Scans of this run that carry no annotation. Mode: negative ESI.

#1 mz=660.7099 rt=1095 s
[61.004,100]
[61.001,79]
[228.873,67]
[585.128,65]
[110.845,57]
[50.965,54]

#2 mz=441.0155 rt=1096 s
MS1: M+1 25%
[441.016,100]
[218.825,19]
[267.263,7]
[268.878,6]

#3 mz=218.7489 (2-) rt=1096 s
[198.982,100]
[199.000,76]
[178.992,61]
[60.658,50]
[61.675,38]
[60.654,34]
[66.593,32]
[61.836,31]
[53.213,30]

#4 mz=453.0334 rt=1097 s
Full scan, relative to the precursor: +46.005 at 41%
[453.034,100]
[213.015,52]
[143.011,28]
[302.195,18]
[79.017,11]
[393.342,9]

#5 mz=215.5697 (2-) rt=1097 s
[125.872,100]
[157.862,45]
[194.987,18]
[122.893,17]
[60.655,14]
[218.922,14]
[112.984,11]
[166.992,11]
[218.902,10]
[209.510,10]
[170.614,10]
[104.515,10]
[161.967,9]
[130.993,8]
[85.747,8]

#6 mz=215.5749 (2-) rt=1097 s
[125.872,100]
[157.863,31]
[194.988,16]
[166.993,13]
[186.897,13]
[61.007,11]
[122.893,10]
[192.345,9]
[123.722,8]
[61.468,8]
[89.459,8]
[101.847,7]

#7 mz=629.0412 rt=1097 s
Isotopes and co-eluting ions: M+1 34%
[214.773,100]
[629.040,70]
[61.007,24]
[302.189,14]
[62.911,10]
[153.171,9]

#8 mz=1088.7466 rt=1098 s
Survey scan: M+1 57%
[197.129,100]
[1088.750,67]
[143.118,63]
[155.081,50]
[256.202,47]
[257.162,44]
[750.232,40]
[171.000,38]
[287.786,35]
[298.699,35]
[292.151,34]
[104.036,34]
[352.659,33]
[377.408,33]
[150.991,32]

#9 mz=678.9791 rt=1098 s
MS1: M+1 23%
[166.992,100]
[217.889,29]
[60.688,29]
[473.492,17]
[165.573,17]
[251.398,17]
[53.250,17]
[150.596,16]

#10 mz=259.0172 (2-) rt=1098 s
[259.017,100]
[213.014,31]
[143.010,10]
[239.011,5]
[217.897,4]
[211.017,3]
[163.018,2]
[60.686,2]
[146.939,1]
[251.209,1]
[267.591,1]
[141.579,1]
[192.988,1]
[55.657,1]
[154.164,1]
[181.752,1]

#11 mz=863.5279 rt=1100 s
[61.004,100]
[213.014,97]
[618.025,58]
[206.017,53]
[340.685,51]
[100.987,49]

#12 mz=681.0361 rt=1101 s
[681.038,100]
[61.006,74]
[213.014,41]
[200.850,39]
[283.121,35]

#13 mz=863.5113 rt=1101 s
[213.014,100]
[61.010,68]
[61.007,60]
[705.180,47]
[550.276,45]
[161.926,45]

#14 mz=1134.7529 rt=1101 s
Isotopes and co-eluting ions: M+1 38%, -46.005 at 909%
[302.239,100]
[985.779,65]
[780.330,65]
[786.156,62]
[627.209,59]
[559.911,58]
[475.937,58]
[85.030,57]
[97.067,57]
[98.929,55]
[702.472,54]

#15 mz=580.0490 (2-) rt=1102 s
[580.051,100]
[214.908,40]
[60.960,11]
[367.032,8]
[198.884,6]
[209.266,5]
[151.167,5]
[141.930,5]
[105.089,5]
[80.817,5]
[150.469,5]
[218.719,4]

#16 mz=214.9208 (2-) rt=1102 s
[125.872,100]
[194.987,81]
[166.993,63]
[122.893,62]
[217.949,55]
[60.686,54]
[186.898,40]
[128.995,38]
[157.862,38]
[109.332,33]
[153.128,31]
[66.520,30]
[90.182,30]
[118.073,29]
[63.869,28]
[60.991,27]

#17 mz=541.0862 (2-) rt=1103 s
[497.094,100]
[213.014,94]
[217.134,49]
[60.722,20]
[84.947,18]
[286.201,18]
[172.162,17]
[153.023,17]
[152.402,16]
[67.990,16]
[85.661,16]
[199.430,16]
[146.116,16]
[147.364,15]
[50.575,14]

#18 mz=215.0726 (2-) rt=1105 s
[125.873,100]
[217.429,57]
[194.987,53]
[157.862,39]
[122.893,27]
[166.992,26]
[60.706,23]
[195.006,21]
[128.995,19]
[104.109,19]
[186.897,17]
[53.260,17]
[217.409,16]
[163.181,16]
[85.253,16]
[137.099,16]

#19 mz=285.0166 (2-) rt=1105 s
[257.022,100]
[61.004,20]
[244.984,17]
[264.989,16]
[61.007,11]
[216.988,10]
[229.998,9]
[148.493,9]
[121.465,8]
[65.802,8]

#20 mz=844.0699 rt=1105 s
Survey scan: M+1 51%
[61.002,100]
[757.435,67]
[456.338,57]
[242.041,56]
[805.755,53]
[515.935,51]
[91.082,45]

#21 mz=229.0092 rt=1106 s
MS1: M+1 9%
[229.009,100]

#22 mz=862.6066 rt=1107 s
[288.010,100]
[213.014,92]
[367.011,90]
[391.306,87]
[734.671,80]
[190.824,78]

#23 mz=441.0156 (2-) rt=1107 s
[441.016,100]
[218.818,11]
[218.839,10]
[60.656,8]
[163.732,7]
[240.056,7]
[154.304,7]
[130.848,6]
[88.786,6]
[73.428,6]
[208.589,6]

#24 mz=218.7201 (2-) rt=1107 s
[198.982,100]
[190.987,36]
[60.656,31]
[154.993,29]
[182.847,29]
[178.993,28]
[119.256,27]
[146.828,26]
[112.877,25]

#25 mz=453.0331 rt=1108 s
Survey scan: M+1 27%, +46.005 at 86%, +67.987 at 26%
[453.034,100]
[213.014,39]
[143.010,22]
[218.914,9]
[436.704,9]
[256.094,9]
[299.738,7]
[236.173,6]

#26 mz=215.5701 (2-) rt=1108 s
[125.872,100]
[157.862,53]
[60.883,25]
[194.987,24]
[122.893,22]
[186.898,20]
[109.203,15]
[166.992,15]
[212.138,12]
[90.731,12]
[77.749,12]
[179.360,11]
[115.865,11]
[89.675,11]
[79.931,11]
[132.318,11]
[217.085,11]

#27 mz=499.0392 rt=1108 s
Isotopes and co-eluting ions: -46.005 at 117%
[453.039,100]
[215.262,82]
[413.034,22]
[318.245,18]
[99.888,18]

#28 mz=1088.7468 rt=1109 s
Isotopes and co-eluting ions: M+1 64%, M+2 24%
[197.128,100]
[1088.756,93]
[143.119,53]
[256.205,51]
[838.922,49]
[180.895,43]

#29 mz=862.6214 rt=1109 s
[61.003,100]
[213.014,99]
[678.754,58]
[167.030,55]
[171.978,54]
[626.808,51]

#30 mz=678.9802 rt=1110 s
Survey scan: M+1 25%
[166.992,100]
[217.882,25]
[217.905,22]
[678.983,21]
[314.986,14]
[327.012,13]
[263.058,12]
[157.989,12]
[108.987,11]

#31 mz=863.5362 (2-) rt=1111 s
[218.833,100]
[435.024,92]
[682.041,68]
[861.259,43]
[649.047,42]
[307.482,42]
[580.053,40]
[491.026,36]

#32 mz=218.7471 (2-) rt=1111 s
[198.982,100]
[190.988,38]
[170.986,31]
[60.655,27]
[178.993,27]
[55.903,23]
[103.245,21]
[78.447,21]
[224.303,21]
[61.733,20]
[156.027,20]
[156.986,19]

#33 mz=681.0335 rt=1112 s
[61.002,100]
[213.016,73]
[419.929,61]
[316.951,60]
[199.232,50]

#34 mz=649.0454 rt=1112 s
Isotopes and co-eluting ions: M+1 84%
[649.039,100]
[61.002,27]
[435.025,25]
[302.241,22]
[642.423,13]
[79.013,12]

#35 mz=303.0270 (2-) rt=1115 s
[257.021,100]
[215.087,55]
[215.061,38]
[60.920,20]
[262.995,18]
[60.923,17]
[76.811,14]
[126.669,13]
[260.677,13]
[139.159,13]
[137.499,12]
[66.583,12]
[114.887,12]
[69.462,12]
[67.233,12]
[59.209,11]

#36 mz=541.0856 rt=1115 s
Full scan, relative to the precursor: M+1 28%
[213.014,100]
[497.096,90]
[215.077,62]
[302.187,30]
[215.042,28]
[61.004,27]
[136.935,17]
[295.772,17]
[210.104,17]
[130.068,16]
[215.111,16]

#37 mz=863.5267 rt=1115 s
[213.014,100]
[302.190,79]
[61.002,78]
[353.821,42]
[390.733,36]
[356.777,33]
[85.073,31]

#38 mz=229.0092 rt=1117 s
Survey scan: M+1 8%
[229.009,100]

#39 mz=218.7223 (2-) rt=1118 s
[198.982,100]
[61.005,63]
[190.988,40]
[132.990,35]
[89.023,34]
[170.987,33]
[178.992,29]
[93.175,26]
[54.231,24]
[130.872,24]

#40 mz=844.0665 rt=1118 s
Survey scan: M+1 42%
[61.003,100]
[702.934,61]
[578.147,58]
[441.138,54]
[61.000,54]
[392.875,51]
[250.063,49]
[111.132,48]
[608.627,46]

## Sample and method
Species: Mus musculus
Instrument: Thermo Q Exactive HF-X Orbitrap
Material: liver
Extract: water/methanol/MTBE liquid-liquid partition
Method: reversed phase C18 lipidomics, positive/negative switching
Genotype: wild type
Strain: C57BL/6J
This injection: chromatography: Reversed phase; Acquity BEH C18 (100 x 2.1mm, 1.7um)
Project: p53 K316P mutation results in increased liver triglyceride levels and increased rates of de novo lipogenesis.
